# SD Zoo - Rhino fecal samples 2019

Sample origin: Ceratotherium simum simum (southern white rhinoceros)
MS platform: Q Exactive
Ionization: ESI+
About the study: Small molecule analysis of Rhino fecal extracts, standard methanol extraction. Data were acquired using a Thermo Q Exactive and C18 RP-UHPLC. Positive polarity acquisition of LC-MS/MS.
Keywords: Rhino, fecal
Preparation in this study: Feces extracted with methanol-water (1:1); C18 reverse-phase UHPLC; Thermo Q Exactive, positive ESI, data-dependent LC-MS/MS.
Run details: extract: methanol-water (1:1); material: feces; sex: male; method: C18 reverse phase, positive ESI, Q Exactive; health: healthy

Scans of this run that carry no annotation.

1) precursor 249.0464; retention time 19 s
147.0139 (100)
189.0245 (85)
143.0190 (52)
129.0034 (51)
161.0297 (36)
249.0457 (25)
177.0243 (13)
119.0191 (10)
207.0359 (10)
173.0301 (9)
230.1385 (9)
159.0138 (8)
232.1180 (8)
148.0153 (8)
155.0190 (7)
190.0257 (7)
134.0326 (5)
101.0085 (5)

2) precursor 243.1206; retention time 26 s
243.1190 (100)
70.0655 (9)
197.1296 (7)
84.0808 (6)
192.1258 (6)
128.0711 (5)
208.0592 (5)
94.9005 (5)
198.0772 (5)
140.0703 (5)
116.0708 (5)
206.0046 (5)
84.9601 (4)
53.9762 (4)

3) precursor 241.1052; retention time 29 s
241.1040 (100)
56.9652 (5)
196.0599 (4)
100.0757 (4)
116.8703 (4)
70.0656 (3)
203.1017 (3)
124.1471 (3)
128.0318 (3)
141.8549 (3)

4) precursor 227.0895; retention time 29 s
227.0885 (100)
70.0654 (20)
84.0809 (14)
116.0709 (14)
210.0764 (13)
107.0491 (12)
167.0699 (12)
210.1126 (10)
133.0645 (9)
168.1021 (9)
84.0447 (9)
144.1877 (8)
98.9467 (7)
84.0554 (7)
99.0441 (7)
111.1497 (7)
58.0656 (6)

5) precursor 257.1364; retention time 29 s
257.1363 (100)
140.0682 (19)
193.0506 (8)
84.0809 (6)
165.8963 (6)
245.9285 (5)
149.9745 (5)
117.8911 (5)
53.9296 (4)

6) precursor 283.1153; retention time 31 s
283.1159 (100)
136.0621 (14)
265.0725 (6)
205.0457 (5)

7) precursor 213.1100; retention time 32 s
213.1092 (100)
84.9599 (20)
86.0967 (16)
196.0600 (8)
70.0655 (8)
172.9525 (8)
165.1974 (7)
167.0339 (7)
186.9570 (7)
88.0758 (6)
185.0135 (6)

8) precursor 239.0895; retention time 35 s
239.0884 (100)
104.8995 (7)
228.1833 (6)
194.0790 (6)
181.0471 (6)
166.8984 (6)

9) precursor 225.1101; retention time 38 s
225.1093 (100)
152.0708 (11)
171.0767 (8)
138.0909 (6)
187.2364 (6)
134.0988 (6)
198.0607 (5)
126.0558 (5)
80.9525 (5)
55.9865 (4)

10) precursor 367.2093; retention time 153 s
367.2097 (100)
305.1081 (9)
326.1872 (8)
53.9458 (7)
173.8723 (7)

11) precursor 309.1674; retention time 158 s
309.1669 (100)
263.0699 (10)
281.0796 (6)
291.0633 (5)
241.0428 (5)
226.0355 (3)
177.0548 (3)
207.0154 (3)
285.1429 (3)
268.1098 (3)
84.0814 (3)
131.0682 (3)
242.1770 (2)

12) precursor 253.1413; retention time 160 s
253.1413 (100)
231.0547 (38)
213.0433 (16)
249.0649 (12)
189.8579 (5)
235.1329 (5)
236.0373 (5)
195.0323 (5)

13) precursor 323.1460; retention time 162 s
323.1465 (100)
305.1380 (7)

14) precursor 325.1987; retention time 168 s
325.1992 (100)
164.0704 (20)
182.0808 (11)
126.0923 (6)
156.9433 (5)
52.0546 (5)
77.0759 (5)
60.9035 (4)
73.8878 (4)

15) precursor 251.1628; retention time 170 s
251.1617 (100)
193.0830 (14)
109.0647 (9)
149.0946 (7)
101.8902 (7)
175.1127 (6)
233.1845 (6)
235.8686 (6)
61.9781 (6)

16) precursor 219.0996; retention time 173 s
219.0993 (100)
159.1172 (13)
161.0597 (12)
173.0595 (8)
145.1008 (8)
201.0548 (8)
191.0702 (7)
175.0753 (6)
145.0651 (6)
200.9718 (6)
176.0461 (6)
56.9653 (6)
160.9089 (5)
196.8667 (5)

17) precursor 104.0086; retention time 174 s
97.0077 (100)
78.9973 (16)
99.0033 (8)
60.9870 (6)
58.0657 (3)
84.9599 (3)
56.9653 (2)
95.0492 (1)
62.9295 (1)
79.0548 (1)

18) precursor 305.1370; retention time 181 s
267.1564 (100)
289.1416 (69)
107.0222 (50)
95.0858 (44)

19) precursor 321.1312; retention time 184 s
321.1313 (100)
149.0184 (45)
235.0559 (11)
239.1072 (9)
133.0646 (8)
203.2110 (7)
156.8554 (6)
65.9963 (6)

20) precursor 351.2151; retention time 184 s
351.2152 (100)
333.1672 (9)
154.9193 (6)
55.9683 (5)
52.9302 (5)

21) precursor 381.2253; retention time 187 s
381.2259 (100)
249.8954 (6)

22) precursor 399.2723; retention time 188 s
399.2751 (100)
319.7030 (8)
81.0583 (6)
84.9238 (6)
76.0279 (5)

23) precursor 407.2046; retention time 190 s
407.2014 (100)
385.0595 (22)
339.0535 (9)
367.0481 (8)
357.0645 (7)
389.1913 (6)
202.0864 (5)
154.8219 (5)

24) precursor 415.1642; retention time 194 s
245.0699 (100)
263.0813 (48)
415.1660 (39)
227.0597 (28)

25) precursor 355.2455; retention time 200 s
355.2453 (100)
200.0719 (7)
142.8824 (7)
285.9539 (6)
114.9033 (6)

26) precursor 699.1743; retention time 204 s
387.0752 (100)
369.0644 (73)
343.0853 (40)
325.0744 (26)
388.0773 (13)
370.0682 (9)
571.4317 (8)
85.0074 (8)
181.0436 (8)
109.9785 (6)

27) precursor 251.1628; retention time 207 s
251.1619 (100)
81.0700 (19)
95.0854 (14)
193.0838 (14)
109.1013 (12)
85.0650 (10)
105.0694 (10)
67.0545 (9)
91.9549 (7)

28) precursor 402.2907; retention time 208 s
402.2919 (100)
161.0402 (14)
320.7620 (14)
231.0746 (13)
378.7521 (12)
78.0371 (11)
56.9905 (10)
61.0286 (10)
65.0374 (9)

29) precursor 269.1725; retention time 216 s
269.1724 (100)
133.0648 (13)
157.0303 (8)
206.1031 (8)

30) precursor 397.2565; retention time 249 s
397.2566 (100)
209.0788 (12)
237.1100 (5)
109.0644 (5)
69.9725 (5)

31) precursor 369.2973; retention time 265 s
369.2980 (100)
169.0795 (8)
320.3698 (8)

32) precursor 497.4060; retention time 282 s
497.4053 (100)
410.3250 (18)
434.3404 (11)
114.1023 (11)
115.0870 (9)
72.0810 (9)
202.1331 (6)
368.6940 (6)
88.9145 (6)

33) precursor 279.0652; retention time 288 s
279.0651 (100)
219.0571 (14)
149.0225 (11)
67.0546 (8)
81.0703 (8)
95.0856 (7)
80.9481 (6)
133.0650 (6)
135.8442 (6)
122.1281 (6)

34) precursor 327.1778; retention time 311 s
327.1770 (100)
123.0418 (8)
299.0167 (8)
264.1630 (6)
125.9978 (6)
53.0297 (5)
51.0596 (5)

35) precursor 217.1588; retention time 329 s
217.1587 (100)
92.0112 (6)

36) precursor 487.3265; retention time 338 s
487.3280 (100)
445.2693 (11)
243.9379 (7)
75.0954 (7)
197.8180 (7)

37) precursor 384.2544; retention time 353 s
384.2545 (100)
320.2558 (64)
152.0681 (12)
124.0370 (11)
81.0702 (6)
138.0530 (5)
123.0413 (4)
166.0831 (4)
135.1164 (3)
79.0776 (3)
89.8967 (3)
77.0279 (3)

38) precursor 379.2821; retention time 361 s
379.2824 (100)
366.9229 (8)
268.8400 (6)
319.2591 (6)
160.8666 (6)
208.8517 (5)

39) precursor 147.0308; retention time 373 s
124.0150 (100)
142.0257 (13)
123.9645 (12)
122.0193 (4)
147.0307 (4)
97.0075 (3)
64.9276 (3)
119.0856 (2)
91.0544 (1)
105.0699 (1)
130.0288 (1)
125.0184 (1)
102.9897 (1)
105.9537 (1)
78.9976 (1)

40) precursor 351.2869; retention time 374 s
351.2873 (100)
293.1358 (15)
138.0499 (14)
123.0420 (9)
136.0526 (8)
277.8385 (7)
77.0025 (7)
96.8586 (6)

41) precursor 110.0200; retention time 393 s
87.0041 (100)
96.0093 (14)
77.9990 (9)
67.0546 (5)
81.0700 (4)
97.0096 (3)
86.0064 (3)
72.9375 (2)
88.0044 (2)
79.0545 (2)
105.0036 (2)
90.9476 (2)
55.0547 (1)
93.0447 (1)
74.9978 (1)

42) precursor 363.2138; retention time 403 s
363.2147 (100)
90.9768 (15)
158.9641 (4)
308.2139 (4)
290.7001 (4)
198.1644 (4)
209.8318 (3)

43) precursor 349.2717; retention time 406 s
349.2719 (100)
301.6880 (6)

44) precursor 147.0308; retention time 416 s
124.0150 (100)
123.9644 (22)
142.0256 (11)
119.0855 (4)
97.0076 (4)
122.0193 (4)
64.9278 (4)
147.0307 (3)
105.0699 (3)
56.9652 (3)
130.0289 (2)
102.9893 (2)
91.0542 (2)
105.9535 (2)
61.9746 (1)

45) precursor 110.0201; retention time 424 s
87.0042 (100)
96.0094 (13)
77.9989 (9)
88.0043 (7)
67.0547 (5)
81.0702 (4)
86.0066 (4)
97.0094 (3)
72.9375 (3)
90.9479 (3)
79.0544 (2)
55.0547 (1)
74.9979 (1)
105.0035 (1)
69.0450 (1)

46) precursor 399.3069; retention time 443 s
399.3083 (100)
64.9778 (15)
194.9363 (7)
123.0411 (6)
236.2064 (6)
262.9227 (5)
274.9227 (5)
58.9652 (5)
90.1010 (5)
61.9778 (4)

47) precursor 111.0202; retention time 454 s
87.0042 (100)
88.0043 (42)
97.0096 (27)
96.0094 (13)
77.9989 (11)
89.0022 (8)
98.0075 (6)
93.0702 (5)
55.0548 (5)
70.9421 (4)
70.0402 (3)
72.9376 (3)
83.0605 (3)
88.9524 (3)
83.0855 (2)
69.0704 (2)
69.0451 (2)
90.9478 (2)

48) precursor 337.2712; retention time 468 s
337.2712 (100)
64.9778 (18)
123.0408 (6)
284.7338 (5)
200.8126 (4)
65.0653 (4)
58.0447 (4)

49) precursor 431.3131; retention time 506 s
431.3117 (100)
90.9768 (55)
158.9639 (29)
226.9519 (29)
311.0549 (6)
299.9445 (5)
258.9589 (5)

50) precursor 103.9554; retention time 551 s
62.9295 (100)
58.0656 (8)

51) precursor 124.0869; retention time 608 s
124.0870 (100)
83.0606 (5)

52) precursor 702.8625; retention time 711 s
226.9516 (100)
158.9641 (50)
90.9766 (47)
362.9262 (14)
294.9385 (7)
226.9740 (5)
633.2067 (3)
601.0456 (3)
227.9548 (3)
159.0302 (2)
